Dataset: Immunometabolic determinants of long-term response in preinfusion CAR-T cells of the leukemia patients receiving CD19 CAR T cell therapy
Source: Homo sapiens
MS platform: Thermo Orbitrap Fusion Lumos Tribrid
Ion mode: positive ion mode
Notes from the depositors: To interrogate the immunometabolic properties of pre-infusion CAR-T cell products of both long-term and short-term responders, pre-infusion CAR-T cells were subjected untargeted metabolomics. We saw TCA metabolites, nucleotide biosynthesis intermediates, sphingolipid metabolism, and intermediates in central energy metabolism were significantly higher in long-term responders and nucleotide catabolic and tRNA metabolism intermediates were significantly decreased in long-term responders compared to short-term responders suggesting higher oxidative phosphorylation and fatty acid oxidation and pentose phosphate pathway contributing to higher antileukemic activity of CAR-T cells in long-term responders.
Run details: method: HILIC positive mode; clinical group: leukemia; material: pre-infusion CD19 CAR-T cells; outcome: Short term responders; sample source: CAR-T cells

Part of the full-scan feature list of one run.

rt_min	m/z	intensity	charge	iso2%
8.75	454.8389	1.2e5	-	-
8.75	330.0406	1.0e5	-	-
8.75	338.8766	1.0e5	-	-
8.75	623.8800	9.4e4	-	-
8.76	358.8762	6.2e5	-	-
8.76	316.8947	6.0e5	1	-
8.76	563.9133	3.4e5	-	-
8.76	456.8278	3.2e5	1	-
8.76	430.8618	3.2e5	-	-
8.76	376.8614	3.1e5	1	-
8.76	465.9367	2.3e5	-	-
8.76	536.7941	2.3e5	-	-
8.76	498.8092	2.0e5	-	-
8.76	170.0423	1.0e5	-	-
8.76	357.9576	9.3e4	-	-
8.77	414.8846	1.3e5	-	-
8.78	188.1758	2.0e5	-	-
8.79	420.8974	7.8e5	1	5
8.79	302.9464	7.6e5	1	-
8.79	476.8271	6.9e5	1	-
8.79	83.0603	6.0e5	-	-
8.79	98.9841	5.6e5	-	-
8.79	556.7931	4.9e5	1	7
8.79	90.0913	4.8e5	-	-
8.79	96.0443	4.6e5	-	-
8.79	518.8740	3.7e5	-	-
8.79	433.8872	3.2e5	-	-
8.79	364.9674	2.9e5	-	-
8.79	578.7754	2.8e5	-	-
8.79	654.7703	2.7e5	1	17
8.79	460.8244	2.7e5	-	-
8.79	332.8850	2.5e5	-	-
8.79	143.0815	2.4e5	-	-
8.79	442.8794	2.4e5	1	-
8.79	522.8454	2.0e5	-	-
8.79	196.9611	1.5e5	-	-
8.79	298.8841	1.5e5	-	-
8.79	598.8403	1.3e5	-	-
8.79	573.8198	1.0e5	-	-
8.79	493.8537	9.3e4	-	-
